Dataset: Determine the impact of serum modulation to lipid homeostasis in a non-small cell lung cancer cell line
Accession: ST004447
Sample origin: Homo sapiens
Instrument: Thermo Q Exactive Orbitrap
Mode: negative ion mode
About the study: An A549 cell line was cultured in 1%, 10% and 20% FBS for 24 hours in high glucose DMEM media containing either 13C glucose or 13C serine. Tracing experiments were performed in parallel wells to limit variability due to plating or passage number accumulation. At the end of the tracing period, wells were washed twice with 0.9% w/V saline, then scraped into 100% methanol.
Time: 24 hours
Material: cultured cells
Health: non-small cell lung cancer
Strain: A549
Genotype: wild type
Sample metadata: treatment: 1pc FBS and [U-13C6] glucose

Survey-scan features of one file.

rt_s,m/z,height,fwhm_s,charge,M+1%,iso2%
1097,808.568,8.0e4,5,-,-,-
1097,623.129,7.7e4,20,-,-,-
1097,1077.224,7.2e4,3,-,-,-
1097,804.203,6.9e4,5,-,-,-
1097,875.191,6.6e4,3,-,-,-
1097,788.526,6.4e4,4,-,-,-
1097,743.589,6.4e4,3,-,-,-
1097,491.106,6.3e4,15,-,-,-
1097,593.066,6.1e4,5,-,-,-
1097,741.152,6.1e4,8,-,-,-
1098,775.616,2.5e5,8,1,57,-
1098,807.499,1.8e5,7,-,-,-
1098,767.598,1.7e5,11,-,-,-
1098,867.643,1.3e5,11,1,69,-
1098,884.511,1.3e5,4,-,-,-
1098,763.545,9.3e4,5,-,-,-
1098,700.523,9.0e4,4,-,-,-
1098,865.636,7.9e4,6,-,-,-
1098,841.186,6.8e4,6,-,-,-
1099,883.626,2.4e5,6,1,47,51
1099,845.609,1.7e5,10,-,-,-
1099,834.558,1.6e5,5,-,-,-
1099,778.545,1.5e5,6,-,-,-
1099,842.599,1.1e5,14,-,-,-
1099,467.447,1.1e5,20,-,-,-
1099,806.495,9.8e4,4,-,-,-
1099,613.127,9.3e4,34,-,-,-
1099,758.569,8.1e4,5,-,-,-
1099,657.081,7.6e4,15,-,-,-
1099,880.615,2.6e5,8,-,-,-
1099,759.572,2.5e5,10,1,48,-
1099,825.631,2.2e5,7,1,55,-
1099,760.535,1.7e5,7,-,-,-
1099,783.147,8.0e4,25,-,-,-
1100,823.624,1.5e5,6,1,58,-
1100,861.623,9.3e4,15,-,-,-
1100,873.662,9.2e4,6,-,-,-
1100,782.162,7.7e4,3,-,-,-
1100,507.102,7.6e4,12,-,-,-
1100,763.604,7.4e4,5,-,-,-
1101,787.657,1.3e5,9,-,-,-
1101,846.613,8.1e4,7,-,-,-
1101,779.628,2.3e5,13,-,-,-
1101,983.822,1.5e5,6,-,-,-
1101,864.616,1.4e5,5,-,-,-
1101,783.643,8.4e4,9,-,-,-
1102,773.608,2.3e5,12,1,76,-
1102,846.554,2.1e5,6,1,52,-
1102,772.606,1.6e5,13,-,-,-
1102,774.550,1.5e5,9,-,-,-
1102,865.617,1.4e5,5,-,-,-
1102,871.637,1.3e5,6,1,56,-
1102,869.630,1.3e5,3,-,-,-
1102,849.565,1.3e5,5,-,-,-
1102,768.537,1.2e5,5,-,-,-
1102,785.649,1.0e5,12,-,-,-
1102,943.197,6.7e4,2,-,-,-
1103,873.645,1.8e5,3,1,48,66
1103,718.544,1.4e5,7,-,-,-
1103,592.545,1.3e5,5,-,-,-
1103,867.624,1.3e5,3,-,-,-
1103,743.628,9.9e4,3,-,-,-
1103,731.587,9.0e4,4,-,-,-
1103,733.593,8.2e4,3,-,-,-
1103,809.179,6.7e4,4,-,-,-
1103,863.611,1.9e5,6,-,-,-
1103,771.602,1.6e5,11,-,-,-
1103,871.233,1.6e5,133,-,-,-
1103,859.597,1.5e5,6,1,66,101
1103,1129.266,1.3e5,81,-,-,-
1103,596.559,1.2e5,5,-,-,-
1103,1100.259,1.1e5,103,-,-,-
1103,640.627,1.1e5,4,-,-,-
1103,999.259,1.1e5,8,-,-,-
1103,795.184,8.6e4,34,-,-,-
1103,745.634,8.1e4,3,-,-,-
1103,731.169,7.8e4,32,-,-,-
1104,653.140,1.5e5,1004,-,-,-
1104,993.254,1.3e5,129,-,-,-
1104,761.178,1.2e5,136,-,-,-
1104,754.594,2.2e5,9,-,-,-
1104,890.583,1.8e5,7,1,52,67
1104,594.552,1.5e5,6,-,-,-
1104,743.597,1.1e5,6,-,-,-
1104,905.681,7.2e4,5,-,-,-
1105,887.573,2.6e5,6,1,54,50
1105,899.661,2.1e5,10,-,-,-
1105,673.186,1.5e5,258,-,-,-
1105,873.214,1.4e5,82,-,-,-
1105,906.635,1.1e5,6,-,-,-
1105,748.555,9.0e4,6,-,-,-
1105,973.208,8.8e4,12,-,-,-
1105,769.644,8.4e4,7,-,-,-
1105,879.184,7.8e4,10,-,-,-
1105,553.124,7.5e4,6,-,-,-
1105,796.550,2.6e5,8,-,-,-
1105,897.655,1.8e5,12,1,64,-
1105,753.590,1.8e5,8,-,-,-
1105,752.586,1.6e5,10,-,-,-
1105,865.168,1.4e5,191,-,-,-
